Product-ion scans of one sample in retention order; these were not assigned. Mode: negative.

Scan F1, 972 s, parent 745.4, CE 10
- LARGE: 281.2	403.0	409.0	421.0	437.1	440.9	451.9	473.9	515.0	540.9	560.8	685.0	699.3	726.0

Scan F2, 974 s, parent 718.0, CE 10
- LARGE: 255.2	326.9	368.1	389.0	403.0	480.3	483.9	577.9	617.9	631.9	637.9	657.9	717.9	718.2

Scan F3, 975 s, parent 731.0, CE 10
- LARGE: 366.0	433.0	440.9	506.9	526.9	546.9	550.9	566.9	590.9	630.9	670.9	690.9	710.9	730.9

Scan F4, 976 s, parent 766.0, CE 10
- LARGE: 475.9	477.9	481.9	493.9	518.0	521.9	560.0	565.7	601.9	665.8	685.9	705.9	745.9	765.9

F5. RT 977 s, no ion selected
- LARGE: 340.0	342.6	358.9	379.3	391.0	405.4	422.9	457.2	501.8	581.0	717.8	744.2	778.7	805.7

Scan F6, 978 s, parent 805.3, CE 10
- LARGE: 255.2	281.2	282.2	384.9	426.9	481.3	514.9	601.0	658.9	745.4
- SMALL: 413.1	418.9	441.0	573.0

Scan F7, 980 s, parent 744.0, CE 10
- LARGE: 281.2	370.0	430.1	460.0	479.9	539.9	600.0	603.9	643.9	663.9	683.9	703.8	723.9	743.9

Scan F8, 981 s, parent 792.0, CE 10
- LARGE: 350.0	355.0	431.9	492.2	518.9	547.9	563.8	588.0	651.9	667.9	711.8	731.5	791.9	792.2

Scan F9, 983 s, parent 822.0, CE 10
- LARGE: 485.9	537.9	549.9	551.9	558.0	589.9	637.9	681.8	721.9	741.9	761.9	781.9	801.9	821.9

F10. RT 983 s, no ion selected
- LARGE: 319.2	359.0	371.0	380.0	387.0	440.0	448.8	646.4	718.6	746.7	779.2	790.6	807.0	833.7

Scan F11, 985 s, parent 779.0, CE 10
- LARGE: 255.2	460.9	480.3	495.0	554.9	574.9	595.0	614.9	690.9	698.9	718.8	719.3	758.8	778.9

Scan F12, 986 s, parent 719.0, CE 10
- LARGE: 311.1	363.0	435.0	474.9	498.9	514.9	534.9	579.0	598.9	639.0	658.9	678.9	698.9	718.9

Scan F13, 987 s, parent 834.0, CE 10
- LARGE: 301.0	309.3	310.3	311.3	380.0	419.2	496.8	585.9	610.0	733.8	773.4	787.7	793.9	833.9

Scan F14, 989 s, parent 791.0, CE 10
- LARGE: 255.2	313.0	323.0	419.0	492.3	526.9	528.8	566.9	586.9	690.8	731.4	750.8	770.9	791.0

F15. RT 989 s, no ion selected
- LARGE: 314.7	338.2	358.8	370.7	387.5	465.0	480.8	536.9	718.0	746.8	778.9	791.1	805.8	832.0

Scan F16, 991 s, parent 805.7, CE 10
- LARGE: 255.3	281.2	281.8	480.2	507.3	745.4	745.8	805.9
- SMALL: 282.2	376.0	389.1	640.0	680.0	705.8

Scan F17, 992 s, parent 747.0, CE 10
- LARGE: 319.0	386.9	390.9	422.9	442.9	473.0	502.9	532.9	543.0	563.0	566.9	646.9	726.9	746.9

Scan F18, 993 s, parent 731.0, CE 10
- LARGE: 447.0	456.9	466.9	487.0	526.9	547.0	570.9	582.9	587.0	606.9	630.8	650.9	670.9	730.9

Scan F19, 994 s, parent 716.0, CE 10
- LARGE: 347.0	387.3	489.9	491.9	511.9	530.0	595.9	616.0	635.9	655.9	675.9	695.9	715.9	716.4

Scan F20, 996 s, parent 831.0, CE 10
- LARGE: 281.2	575.9	587.0	627.0	647.0	683.0	690.9	710.9	730.9	770.5	770.8	771.5	810.8	830.9

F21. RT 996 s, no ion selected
- LARGE: 322.6	358.9	363.9	388.2	414.5	418.9	435.4	463.5	471.0	681.3	719.1	746.7	778.9	805.5

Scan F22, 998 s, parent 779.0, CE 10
- LARGE: 255.2	433.0	454.9	513.0	514.9	533.0	534.9	554.9	562.9	595.0	698.9	719.4	738.8	778.9

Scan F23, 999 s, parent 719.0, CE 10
- LARGE: 418.9	463.1	467.0	514.9	534.9	538.9	578.8	598.9	618.8	638.9	658.9	678.9	698.9	718.9

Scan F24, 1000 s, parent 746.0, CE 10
- LARGE: 372.0	388.9	392.9	426.9	467.9	470.0	512.2	522.1	527.9	605.9	657.9	665.9	725.9	745.9

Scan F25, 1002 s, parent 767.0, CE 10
- LARGE: 382.9	423.0	442.9	540.9	542.9	560.9	562.9	582.9	603.0	646.9	686.9	726.9	746.8	766.9

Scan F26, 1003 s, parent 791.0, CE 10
- LARGE: 255.2	368.9	419.1	492.3	542.9	567.0	586.9	624.9	630.9	710.9	730.9	750.8	770.9	790.9

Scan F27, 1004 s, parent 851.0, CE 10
- LARGE: 319.0	335.1	501.0	506.9	514.9	604.9	626.9	646.8	670.9	711.0	730.8	790.8	830.9	850.9

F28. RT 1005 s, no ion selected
- LARGE: 302.7	325.0	341.4	359.0	368.1	377.5	401.0	405.6	522.7	718.7	745.8	778.7	790.9	805.0

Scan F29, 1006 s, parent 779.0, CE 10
- LARGE: 255.3	331.3	457.0	480.3	495.0	510.9	595.0	598.9	618.8	639.0	658.9	719.4	758.9	778.9

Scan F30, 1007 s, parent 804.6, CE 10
- LARGE: 255.2	281.2	480.2	506.3	744.4
- SMALL: 305.0	431.1	488.2	488.9	500.9	515.0	558.9	580.9	744.9

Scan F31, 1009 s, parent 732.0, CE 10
- LARGE: 352.1	363.9	389.0	403.8	443.9	449.9	466.0	480.0	543.0	548.0	591.9	611.9	631.9	731.8

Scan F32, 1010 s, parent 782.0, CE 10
- LARGE: 345.0	387.1	390.0	410.0	446.0	473.9	528.0	553.9	555.9	618.0	701.9	721.8	741.9	781.9

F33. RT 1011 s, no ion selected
- LARGE: 301.7	320.1	343.1	359.0	362.8	387.0	401.6	428.2	450.7	479.8	718.2	744.9	778.8	805.7

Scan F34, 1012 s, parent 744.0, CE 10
- LARGE: 255.3	300.0	309.1	519.8	538.0	539.9	559.9	579.9	603.9	643.9	683.9	723.9	743.9	744.4

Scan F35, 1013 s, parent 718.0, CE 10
- LARGE: 255.2	406.3	473.9	493.9	510.9	529.9	533.9	573.9	591.9	597.9	617.9	677.9	697.9	717.9

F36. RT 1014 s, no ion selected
- LARGE: 323.0	340.9	354.5	358.6	393.0	423.3	472.5	703.8	718.4	733.8	746.5	778.8	791.2	805.5

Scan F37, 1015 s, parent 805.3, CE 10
- LARGE: 255.3	349.0	419.0	437.8	444.9	448.9	450.9	556.8	560.9	616.9	624.9	745.4	764.9
- SMALL: 281.2

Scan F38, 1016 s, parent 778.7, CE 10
- LARGE: 255.3	390.9	443.0	480.3	495.1	579.0	650.9	718.4	738.9	758.9	778.9
- SMALL: 429.0	511.0	635.0

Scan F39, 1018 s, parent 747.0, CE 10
- LARGE: 339.0	390.9	395.0	418.9	438.9	463.0	474.9	483.0	523.0	556.9	583.0	606.8	617.0	746.9

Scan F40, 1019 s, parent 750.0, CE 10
- LARGE: 340.0	367.0	393.0	418.0	446.0	482.9	500.0	585.9	610.0	669.9	685.9	690.0	690.4	749.9

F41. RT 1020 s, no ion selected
- LARGE: 303.1	315.3	323.3	342.0	359.9	390.0	648.5	673.5	718.3	745.0	750.8	760.9	778.3	805.9

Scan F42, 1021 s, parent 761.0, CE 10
- LARGE: 153.0	255.2	281.2	391.2	392.2	409.2	410.2	417.2	435.2	436.2	437.2	673.4	674.3	715.4

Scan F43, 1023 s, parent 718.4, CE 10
- LARGE: 255.2	338.0	377.2	407.0	423.9	430.8	448.9	467.0	470.9	494.9	507.8	513.9	574.9	718.3

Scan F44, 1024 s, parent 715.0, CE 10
- LARGE: 347.0	383.0	399.0	403.0	414.9	444.9	446.9	467.0	487.0	570.9	674.8	694.9	696.8	714.9

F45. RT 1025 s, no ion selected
- LARGE: 338.8	379.4	386.8	402.5	476.0	503.0	514.3	529.4	645.2	674.1	716.8	760.8

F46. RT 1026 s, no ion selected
- LARGE: 321.5	463.1	647.5	717.5	760.0

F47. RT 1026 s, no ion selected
- LARGE: 358.8	462.7	521.0	535.2	574.6	718.5	761.0
- SMALL: 354.5	415.7	550.3

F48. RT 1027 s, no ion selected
- LARGE: 301.5	320.4	360.0	409.6	423.4	444.8	487.2	513.5	649.0	760.5

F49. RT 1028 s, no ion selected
- LARGE: 358.3	378.5	429.5	445.0	463.4	526.7	714.7	761.3

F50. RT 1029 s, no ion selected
- LARGE: 321.0	340.3	377.2	420.7	442.9	532.5	639.0	716.5

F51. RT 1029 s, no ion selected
- LARGE: 301.1	365.4	405.7	511.1
- SMALL: 378.5	594.7

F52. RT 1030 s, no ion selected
- LARGE: 321.0	378.9	398.6	499.4	676.0	698.2
- SMALL: 382.2

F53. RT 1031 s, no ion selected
- LARGE: 315.3	398.6	406.0	486.9	546.5	556.4	643.5	673.4

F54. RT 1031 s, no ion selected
- LARGE: 301.3	340.0	398.3	491.7	508.0	512.0	536.0	580.0	595.0	653.0

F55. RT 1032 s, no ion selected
- LARGE: 342.7	382.5	406.6	419.6	440.1	532.3	761.4
- SMALL: 358.5

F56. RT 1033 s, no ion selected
- LARGE: 359.1	445.3	511.8	544.7	555.4
- SMALL: 999.5

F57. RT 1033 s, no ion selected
- LARGE: 314.5	339.0	511.6	803.6

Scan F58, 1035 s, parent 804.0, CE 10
- LARGE: 361.0	385.0	387.9	419.7	422.0	467.9	472.0	478.0	507.9	558.7	595.8	757.5	785.8	803.8

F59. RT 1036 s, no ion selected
- LARGE: 317.2	358.7	395.8	404.0	408.0	426.0	442.8	535.0	761.0

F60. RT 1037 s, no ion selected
- LARGE: 314.5	336.0	387.2	402.9	492.0
- SMALL: 342.3	378.3	408.5

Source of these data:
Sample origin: Mus musculus
Acquired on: ABI Sciex 5500 QTrap
Preparation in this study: Lens homogenized in PBS, chloroform/methanol extraction with NaCl phase separation, dried organic phase reconstituted in chloroform/methanol; reversed-phase C18 LC, negative mode on ABI Sciex 5500 QTrap (EMS with IDA, precursor scans).
Time: embryonic day 18.5
Method: precursor scan 255, negative mode, C18
Genotype: wild type
Material: embryonic eye lens
Sample: sample source: Eye lens tissue
Data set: Deficiency in glutathione peroxidase 4 (GPX4) results in abnormal lens development and newborn cataract
Accession: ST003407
